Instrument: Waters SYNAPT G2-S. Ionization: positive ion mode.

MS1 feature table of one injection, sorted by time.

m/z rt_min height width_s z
213.921 4.17 1.0e2 10 -
292.891 4.17 9.2e1 15 -
274.896 4.19 1.7e2 16 -
414.270 4.19 1.6e2 37 -
251.123 4.19 1.3e2 7 -
297.083 4.19 1.1e2 27 -
174.900 4.20 2.0e2 26 -
172.952 4.20 1.9e2 36 -
160.916 4.20 1.4e2 22 -
355.069 4.20 1.3e2 21 -
224.930 4.20 1.1e2 18 -
203.016 4.20 1.0e2 15 -
152.905 4.20 1.0e2 20 -
153.953 4.20 8.3e1 12 -
116.930 4.22 1.9e2 10 -
236.879 4.22 1.3e2 12 -
258.901 4.22 1.1e2 15 -
269.919 4.22 8.5e1 8 -
185.939 4.22 7.4e1 14 -
198.921 4.24 1.7e2 18 -
175.970 4.24 1.4e2 9 -
194.941 4.24 1.2e2 9 -
299.061 4.24 1.2e2 9 -
220.938 4.24 1.1e2 6 -
217.940 4.24 8.8e1 7 -
230.930 4.25 2.1e2 28 -
180.975 4.25 2.0e2 12 -
258.950 4.25 1.7e2 11 -
218.940 4.25 1.6e2 22 -
250.965 4.25 1.4e2 10 -
288.923 4.25 1.2e2 25 -
268.922 4.25 1.1e2 16 -
234.939 4.25 9.3e1 17 -
119.086 4.27 1.7e2 12 -
205.936 4.27 1.3e2 10 -
210.953 4.27 1.3e2 33 -
226.924 4.27 1.2e2 14 -
150.990 4.27 1.0e2 8 -
186.923 4.30 1.7e2 15 -
162.969 4.30 1.2e2 17 -
176.948 4.30 1.2e2 9 -
146.996 4.30 1.1e2 22 -
152.930 4.30 1.1e2 8 -
258.953 4.30 1.0e2 9 -
172.921 4.30 9.4e1 16 -
122.972 4.30 9.2e1 22 -
175.117 4.30 7.7e1 16 -
172.987 4.32 2.3e2 44 -
293.108 4.32 1.9e2 11 -
164.946 4.32 1.4e2 34 -
220.111 4.32 1.4e2 16 -
252.144 4.32 1.2e2 16 -
211.939 4.32 9.8e1 25 -
248.939 4.32 9.5e1 5 -
112.967 4.33 1.1e2 24 -
173.133 4.33 9.6e1 26 -
195.912 4.33 7.6e1 6 -
223.064 4.35 1.4e2 31 -
213.160 4.35 1.3e2 31 -
176.980 4.35 1.2e2 11 -
286.889 4.35 1.0e2 16 -
158.928 4.35 9.8e1 23 -
286.895 4.35 9.6e1 17 -
236.902 4.35 9.1e1 12 -
240.889 4.35 7.6e1 13 -
192.941 4.37 2.0e2 142 -
189.988 4.37 1.7e2 32 -
152.914 4.37 1.4e2 8 -
156.890 4.37 9.7e1 10 -
278.854 4.37 9.5e1 9 -
114.967 4.37 9.2e1 21 -
185.006 4.38 1.6e2 37 -
220.934 4.38 1.3e2 16 -
182.979 4.38 1.3e2 18 -
355.070 4.38 1.3e2 6 -
176.970 4.38 1.2e2 15 -
229.892 4.38 1.2e2 58 -
278.904 4.38 1.2e2 66 -
232.907 4.40 1.3e2 13 -
256.888 4.40 1.2e2 9 -
183.193 4.40 9.5e1 7 -
218.943 4.42 1.5e2 14 -
290.888 4.42 1.4e2 24 -
191.917 4.42 1.3e2 35 -
178.921 4.42 1.2e2 17 -
193.907 4.42 1.1e2 8 -
172.862 4.42 1.0e2 16 -
251.122 4.42 8.5e1 17 -
116.972 4.45 2.2e2 50 -
212.934 4.45 2.0e2 16 -
121.065 4.45 1.4e2 20 -
262.861 4.45 1.3e2 42 -
235.169 4.45 1.3e2 14 -
210.947 4.45 1.2e2 20 -
192.913 4.45 9.0e1 14 -
268.920 4.45 8.9e1 12 -
176.980 4.46 1.6e2 16 -
228.945 4.46 1.5e2 28 -
203.017 4.46 1.2e2 15 -
218.936 4.46 1.1e2 25 -
304.901 4.46 9.1e1 11 -
172.962 4.46 8.6e1 12 -
205.932 4.46 8.6e1 6 -
218.866 4.48 1.5e2 25 -
296.847 4.48 1.4e2 26 -
230.948 4.48 9.7e1 13 -
215.933 4.48 9.6e1 6 -
216.920 4.48 9.5e1 11 -
270.884 4.48 7.8e1 8 -
172.943 4.50 1.5e2 20 -
168.974 4.50 1.4e2 4 -
140.980 4.50 1.2e2 26 -
132.980 4.50 9.7e1 30 -
166.930 4.50 9.7e1 12 -
140.966 4.51 2.2e2 10 -
299.061 4.51 1.4e2 19 -
190.964 4.51 1.3e2 78 -
297.081 4.51 1.3e2 51 -
154.978 4.51 1.2e2 9 -
122.020 4.51 9.9e1 7 -
156.925 4.51 9.4e1 10 -
273.877 4.51 9.4e1 14 -
236.880 4.51 9.1e1 9 -
279.158 4.51 8.9e1 12 -
192.938 4.53 1.5e2 12 -
220.905 4.53 1.4e2 18 -
164.929 4.53 1.4e2 36 -
232.910 4.53 1.3e2 6 -
258.949 4.53 1.1e2 19 -
221.163 4.53 1.0e2 7 -
213.889 4.53 9.9e1 11 -
209.938 4.53 9.4e1 15 -
226.870 4.53 9.1e1 12 -
197.920 4.55 2.2e2 50 -
167.019 4.55 1.3e2 34 -
227.934 4.55 1.3e2 13 -
226.921 4.55 1.3e2 11 -
131.086 4.55 1.1e2 29 -
278.834 4.55 1.1e2 12 -
191.084 4.55 9.8e1 25 -
273.881 4.55 9.5e1 24 -
221.161 4.55 8.6e1 13 -
102.948 4.55 8.4e1 18 -
248.900 4.56 2.2e2 38 -
216.937 4.56 2.1e2 12 -
184.992 4.56 2.0e2 15 -
276.907 4.56 1.7e2 21 -
232.927 4.56 1.1e2 11 -
192.980 4.56 1.1e2 20 -
195.912 4.56 1.0e2 12 -
175.131 4.56 9.6e1 26 -
218.939 4.59 1.8e2 10 -
198.918 4.59 1.6e2 46 -
355.067 4.59 1.4e2 12 -
104.963 4.59 1.4e2 25 -
182.959 4.59 1.2e2 7 -
215.929 4.59 1.2e2 14 -
212.902 4.59 1.1e2 18 -
114.948 4.59 1.0e2 40 -
208.955 4.59 9.4e1 33 -
304.897 4.59 8.9e1 9 -
139.962 4.59 8.6e1 13 -
187.002 4.59 8.0e1 14 -
228.911 4.61 1.4e2 14 -
194.939 4.61 1.3e2 14 -
282.224 4.61 1.3e2 22 -
180.905 4.61 1.1e2 9 -
232.923 4.61 1.0e2 9 -
217.940 4.61 8.2e1 11 -
280.870 4.63 2.1e2 32 -
254.868 4.63 1.6e2 16 -
204.945 4.63 1.4e2 20 -
365.101 4.63 1.2e2 22 -
252.144 4.63 1.1e2 15 -
158.976 4.64 1.9e2 36 -
108.959 4.64 1.4e2 38 -
175.972 4.64 1.2e2 27 -
264.870 4.66 1.4e2 14 -
116.966 4.66 1.3e2 22 -
183.193 4.66 1.3e2 10 -
211.936 4.66 1.2e2 10 -
282.051 4.66 8.8e1 16 -
274.891 4.68 1.8e2 13 -
133.979 4.68 1.6e2 5 -
154.984 4.68 1.3e2 12 -
158.929 4.68 1.2e2 12 -
172.862 4.68 1.0e2 8 -
163.907 4.68 8.0e1 23 -
294.918 4.69 1.2e2 14 -
160.916 4.69 1.0e2 16 -
156.945 4.69 9.5e1 6 -
232.932 4.69 8.0e1 10 -
172.095 4.71 2.2e2 19 -
164.968 4.71 1.1e2 12 -
246.885 4.71 8.6e1 12 -
381.119 4.71 8.4e1 9 -
146.995 4.71 8.4e1 8 -
298.881 4.71 8.0e1 9 -
414.269 4.74 1.8e2 21 -
168.954 4.74 1.3e2 10 -
278.835 4.74 1.3e2 16 -
205.918 4.74 1.1e2 5 -
288.926 4.74 1.1e2 18 -
210.955 4.74 9.8e1 15 -
174.937 4.74 8.7e1 19 -
176.982 4.76 1.7e2 13 -
218.868 4.76 1.6e2 32 -
157.085 4.76 9.4e1 17 -
231.895 4.76 7.6e1 18 -
171.014 4.77 1.7e2 21 -
160.918 4.77 1.3e2 18 -
430.243 4.77 1.3e2 18 -
182.961 4.77 1.2e2 21 -
256.899 4.77 1.1e2 10 -
293.109 4.77 1.1e2 10 -
316.866 4.77 9.6e1 5 -
156.889 4.77 8.7e1 15 -
173.132 4.77 8.3e1 16 -
176.971 4.79 1.7e2 15 -
232.911 4.79 1.4e2 10 -
290.889 4.79 1.3e2 16 -
296.845 4.79 9.8e1 25 -
141.072 4.79 9.3e1 13 -
232.953 4.79 7.6e1 8 -
300.875 4.79 7.6e1 13 -
190.995 4.81 1.9e2 33 -
230.956 4.81 1.8e2 36 -
175.132 4.81 1.6e2 34 -
190.985 4.81 1.3e2 33 -
435.167 4.81 1.2e2 15 -
177.956 4.81 1.1e2 28 -
371.101 4.81 9.3e1 21 -
266.885 4.81 9.0e1 10 -
180.974 4.82 1.8e2 29 -
248.953 4.82 1.2e2 27 -
264.913 4.84 1.7e2 43 -
228.894 4.84 1.7e2 13 -
203.015 4.84 1.5e2 19 -
178.949 4.84 1.5e2 74 -
194.942 4.84 1.4e2 22 -
154.979 4.84 1.4e2 8 -
190.944 4.84 1.4e2 12 -
210.112 4.84 8.0e1 8 -
212.964 4.86 1.8e2 23 -
172.942 4.86 1.4e2 61 -
220.179 4.86 1.1e2 36 -
152.930 4.86 9.2e1 21 -
224.916 4.89 1.4e2 49 -
117.946 4.89 1.3e2 16 -
118.967 4.89 1.3e2 21 -
113.019 4.89 1.0e2 9 -
235.170 4.90 1.3e2 11 -
264.898 4.90 1.3e2 15 -
119.088 4.90 1.2e2 43 -
148.966 4.90 1.2e2 15 -
226.897 4.90 1.1e2 7 -
153.952 4.90 1.0e2 19 -
175.971 4.90 9.8e1 9 -
135.045 4.90 9.1e1 16 -
248.899 4.92 2.0e2 100 -
184.930 4.92 1.5e2 53 -
185.005 4.92 1.2e2 11 -
579.161 4.92 1.2e2 18 -
179.127 4.94 9.2e1 10 -
217.941 4.94 7.6e1 9 -
139.050 4.94 7.5e1 8 -
280.872 4.95 2.1e2 47 -
172.953 4.95 2.0e2 44 -
167.019 4.95 1.6e2 16 -
174.934 4.95 1.6e2 21 -
154.983 4.95 1.5e2 76 -
224.929 4.95 1.2e2 10 -
192.982 4.95 1.2e2 18 -
158.960 4.95 1.1e2 36 -
220.111 4.95 1.1e2 24 -
183.135 4.95 1.0e2 11 -
218.943 4.95 9.7e1 5 -
208.913 4.95 8.4e1 16 -
155.155 4.97 1.8e2 10 -
245.078 4.97 1.2e2 27 -
213.934 4.97 1.1e2 12 -
224.925 4.97 1.1e2 18 -
258.889 4.97 8.8e1 8 -
234.933 4.97 7.7e1 8 -
184.937 4.97 7.6e1 9 -
176.971 4.99 1.4e2 46 -
336.875 4.99 1.0e2 10 -
252.144 4.99 1.0e2 20 -
114.967 4.99 9.4e1 16 -
232.925 5.00 1.4e2 12 -
226.923 5.00 1.2e2 23 -
120.011 5.00 8.7e1 10 -
170.926 5.03 1.5e2 12 -
189.989 5.03 1.5e2 8 -
112.052 5.03 1.2e2 18 -
278.908 5.03 1.2e2 20 -
171.962 5.03 1.1e2 12 -
177.956 5.05 1.4e2 13 -
168.956 5.05 1.4e2 22 -
248.939 5.05 1.2e2 16 -
250.918 5.05 1.1e2 14 -
166.929 5.05 9.3e1 33 -
140.963 5.07 2.0e2 19 -
179.126 5.07 1.2e2 43 -
256.885 5.07 1.1e2 9 -
292.890 5.07 1.1e2 14 -
188.937 5.07 9.9e1 16 -
186.892 5.07 9.7e1 8 -
142.963 5.07 8.7e1 15 -
118.943 5.08 2.0e2 17 -
153.004 5.08 1.5e2 27 -
430.241 5.08 1.5e2 11 -
158.970 5.08 1.5e2 17 -
218.936 5.08 1.3e2 13 -
186.922 5.08 1.3e2 16 -
258.904 5.08 1.2e2 7 -
162.969 5.08 1.1e2 62 -
319.085 5.08 8.6e1 30 -
172.992 5.10 1.7e2 82 -
229.235 5.10 9.5e1 17 -
172.921 5.10 9.0e1 21 -
240.885 5.10 8.6e1 14 -
133.924 5.10 8.0e1 12 -
154.933 5.12 1.8e2 17 -
144.997 5.12 1.5e2 8 -
213.160 5.12 9.9e1 6 -
156.890 5.12 9.6e1 11 -
308.900 5.12 9.4e1 14 -
189.985 5.12 8.5e1 6 -
152.915 5.12 8.1e1 12 -
167.033 5.12 7.9e1 13 -
391.282 5.13 1.8e2 9 -
182.979 5.13 1.7e2 15 -
164.931 5.13 1.7e2 26 -
248.954 5.13 1.4e2 17 -
172.995 5.13 1.3e2 13 -
274.879 5.13 1.2e2 19 -
235.169 5.13 1.1e2 38 -
220.179 5.13 9.0e1 10 -
299.295 5.15 1.5e2 26 -
274.887 5.15 1.4e2 10 -
217.119 5.15 1.3e2 31 -
266.883 5.15 1.3e2 12 -
296.848 5.15 1.2e2 8 -
236.878 5.15 1.1e2 38 -
298.882 5.15 1.1e2 31 -
237.946 5.15 9.9e1 11 -
221.131 5.15 7.8e1 10 -
160.975 5.18 1.6e2 67 -
227.177 5.18 1.3e2 10 -
157.083 5.18 1.2e2 36 -
211.941 5.18 1.1e2 25 -
208.957 5.18 9.8e1 12 -
120.024 5.18 8.3e1 18 -
236.903 5.18 8.1e1 16 -
266.911 5.18 8.0e1 8 -
272.932 5.20 1.8e2 16 -
212.899 5.20 1.1e2 12 -
236.947 5.21 2.3e2 15 -
116.932 5.21 2.3e2 61 -
178.951 5.21 2.0e2 10 -
232.927 5.23 1.2e2 32 -
210.113 5.23 1.1e2 19 -
156.947 5.23 9.9e1 16 -
226.928 5.23 9.7e1 21 -
154.977 5.23 7.9e1 12 -
182.964 5.25 1.6e2 19 -
108.959 5.25 1.4e2 7 -
171.013 5.25 1.3e2 47 -
276.897 5.25 1.3e2 19 -
355.071 5.25 1.1e2 33 -
248.941 5.25 1.1e2 4 -
140.980 5.25 9.7e1 16 -
106.963 5.25 9.4e1 15 -
286.891 5.25 9.4e1 9 -
269.918 5.25 9.3e1 18 -
213.890 5.25 9.2e1 13 -
292.889 5.25 7.4e1 6 -
198.915 5.26 1.5e2 8 -
430.247 5.26 1.2e2 16 -
156.077 5.26 1.0e2 20 -
248.887 5.26 1.0e2 11 -
131.085 5.26 9.6e1 6 -
197.151 5.26 8.5e1 11 -
210.951 5.28 1.2e2 47 -
318.868 5.28 1.2e2 68 -
215.931 5.28 1.0e2 34 -
278.834 5.28 9.3e1 14 -
193.941 5.28 8.7e1 22 -
230.930 5.30 2.0e2 11 -
198.927 5.30 1.3e2 10 -
288.919 5.30 8.4e1 18 -
246.886 5.30 8.3e1 18 -
218.938 5.33 1.6e2 18 -
185.005 5.33 1.4e2 18 -
300.875 5.33 1.3e2 11 -
258.951 5.33 1.2e2 33 -
258.150 5.33 8.9e1 9 -
117.946 5.34 1.9e2 32 -
230.958 5.34 1.2e2 14 -
